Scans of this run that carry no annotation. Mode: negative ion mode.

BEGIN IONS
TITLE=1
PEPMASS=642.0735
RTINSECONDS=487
78.9601 45
111.0235 45
133.0184 11
287.0051 23
305.0209 57
328.0465 23
344.0412 23
362.0483 34
384.9571 23
384.9764 23
458.0650 23
522.0433 23
538.0430 34
543.9422 23
574.5331 23
586.0551 23
586.5587 23
593.0321 23
593.1176 23
611.1500 23
640.1298 23
642.0687 100
END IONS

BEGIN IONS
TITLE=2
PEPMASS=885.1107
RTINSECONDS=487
408.0007 1
408.0121 2
426.0166 2
476.0843 1
538.0496 1
798.0914 2
867.0875 1
882.3098 1
885.1085 100
END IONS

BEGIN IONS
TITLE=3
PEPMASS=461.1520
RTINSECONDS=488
78.9601 8
96.9660 13
127.0486 17
128.0340 100
132.0252 8
146.0510 17
158.9246 17
185.0564 54
194.0926 13
195.0746 8
199.0709 21
203.0738 8
238.0851 13
239.0661 8
243.0606 8
256.0898 13
274.0991 8
274.1154 8
275.0910 8
314.0938 13
332.1106 8
362.8295 13
END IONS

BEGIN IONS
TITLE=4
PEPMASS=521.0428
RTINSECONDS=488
78.9601 75
96.9701 100
100.0002 25
111.0176 25
125.0687 50
128.0325 25
143.0490 25
158.9228 50
176.9320 25
177.0367 25
181.9670 25
247.0352 25
254.9488 25
256.8887 25
263.0328 25
272.0859 25
311.0184 50
342.9943 50
343.0177 25
345.0219 75
422.9334 75
423.0490 50
END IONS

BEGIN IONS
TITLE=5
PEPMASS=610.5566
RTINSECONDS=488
111.0191 6
128.0356 8
143.0440 6
176.9320 6
254.0746 6
272.0859 8
272.9534 6
287.0051 6
288.0559 6
288.0869 6
304.0573 20
306.0746 21
383.1067 8
383.1397 8
401.1330 49
414.8495 8
417.1049 11
433.0991 45
435.1192 100
482.0970 34
593.1279 14
593.1519 8
END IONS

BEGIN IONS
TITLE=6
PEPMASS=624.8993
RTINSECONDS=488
128.0309 25
185.0583 25
272.0928 50
288.0607 25
300.0450 25
304.0671 25
306.0697 75
306.0919 50
330.8571 50
383.1149 75
401.1330 100
402.9897 75
414.9010 50
433.0933 50
433.1137 50
435.1104 100
482.0970 75
490.9611 50
526.8991 75
527.9608 50
611.1083 50
611.1362 100
END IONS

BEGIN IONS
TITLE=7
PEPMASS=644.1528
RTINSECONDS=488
143.0507 25
272.0743 25
304.0597 75
306.0500 25
306.0771 75
323.0268 50
338.0470 50
378.0956 25
384.9929 25
402.1495 25
417.1020 25
433.0991 25
435.1309 25
447.9775 25
448.0578 25
466.1055 25
482.0970 100
482.1094 75
482.9428 25
524.1064 50
545.9825 50
644.1462 50
END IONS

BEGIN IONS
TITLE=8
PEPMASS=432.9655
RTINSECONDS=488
72.9905 8
78.9588 49
96.9673 56
111.0176 8
114.0178 17
115.0027 8
128.0356 17
151.0101 8
154.0121 8
158.9228 17
166.9722 8
176.9357 100
184.0751 17
218.8844 8
232.9743 8
236.8984 17
238.0156 8
280.0703 17
280.0891 8
282.0562 8
294.0319 8
296.0520 8
END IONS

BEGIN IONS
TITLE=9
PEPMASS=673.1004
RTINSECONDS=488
128.0356 100
185.0563 100
239.0573 33
296.0810 67
314.0987 33
332.1054 33
350.0959 33
363.0355 33
461.1436 33
462.0915 33
575.0923 33
655.0438 33
673.0939 100
END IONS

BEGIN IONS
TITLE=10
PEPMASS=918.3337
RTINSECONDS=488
272.9557 2
408.0006 2
408.0262 3
426.0107 2
505.9877 2
601.9724 2
602.0241 3
620.0154 10
621.0270 2
683.2701 2
746.2765 2
843.2757 2
915.4161 5
918.3306 100
END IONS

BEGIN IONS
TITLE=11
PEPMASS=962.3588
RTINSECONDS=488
619.9979 18
826.2493 18
918.3093 90
918.3519 100
919.3187 18
944.2685 18
944.3635 36
END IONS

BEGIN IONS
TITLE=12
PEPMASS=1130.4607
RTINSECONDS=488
631.5870 1
743.0709 1
918.3008 1
918.3391 1
919.3400 1
962.3379 4
962.3640 2
963.3450 1
1126.8500 1
1126.9019 1
1130.4564 100
END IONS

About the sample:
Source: Homo sapiens
MS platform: ABI Sciex 6600 TripleTOF
Study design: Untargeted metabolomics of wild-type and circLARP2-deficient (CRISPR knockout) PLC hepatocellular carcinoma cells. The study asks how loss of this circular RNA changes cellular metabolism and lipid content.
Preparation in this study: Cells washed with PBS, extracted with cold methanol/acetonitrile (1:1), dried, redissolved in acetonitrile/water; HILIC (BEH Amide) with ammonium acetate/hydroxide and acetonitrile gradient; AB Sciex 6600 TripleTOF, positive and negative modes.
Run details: strain: PLC/PRF/5 (PLC) hepatocellular carcinoma cell line; genotype: wild type; material: Cultured cells; chromatography: HILIC; ACQUITY UPLC BEH Amide (100 x 2.1mm,1.7um)
Dataset: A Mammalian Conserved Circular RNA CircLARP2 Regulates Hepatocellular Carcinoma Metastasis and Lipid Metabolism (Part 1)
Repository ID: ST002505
